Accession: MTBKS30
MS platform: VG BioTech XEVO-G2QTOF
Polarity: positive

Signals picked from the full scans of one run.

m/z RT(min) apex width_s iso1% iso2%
139.113 10.96 1.5e2 4 - -
616.426 10.96 1.3e2 4 - -
547.366 10.96 3.7e2 9 - -
333.305 10.96 3.5e2 5 - -
459.318 10.96 3.3e2 6 - -
415.285 10.96 3.3e2 9 - -
110.520 10.96 2.5e2 4 - -
466.409 10.96 2.3e2 5 - -
95.084 10.96 1.4e2 9 - -
518.372 10.96 1.3e2 6 - -
337.208 10.96 1.3e2 7 - -
89.060 10.96 1.1e2 8 - -
289.145 10.98 2.4e2 9 - -
170.095 10.98 2.3e2 6 - -
679.447 10.98 2.0e2 7 - -
268.077 10.98 1.9e2 5 - -
235.132 10.98 1.9e2 7 - -
225.220 10.98 1.8e2 9 - -
712.381 10.98 1.1e2 5 - -
136.021 11.01 2.4e2 25 - -
226.187 11.01 1.8e2 9 - -
151.094 11.01 1.6e2 6 - -
99.082 11.01 1.3e2 14 - -
179.073 11.01 1.2e2 7 - -
635.413 11.01 1.1e2 9 - -
212.126 11.01 1.1e2 8 - -
526.433 11.02 2.8e2 10 - -
293.211 11.02 2.8e2 12 - -
391.287 11.02 2.3e2 10 - -
140.106 11.02 1.3e2 13 - -
189.959 11.02 1.2e2 5 - -
127.114 11.02 1.1e2 7 - -
279.099 11.03 2.2e2 9 - -
349.178 11.03 1.6e2 7 - -
226.171 11.03 1.5e2 8 - -
89.505 11.03 1.1e2 9 - -
279.230 11.04 3.6e2 11 - -
100.076 11.04 3.6e2 4 - -
549.173 11.04 2.5e2 9 - -
503.330 11.04 2.3e2 5 - -
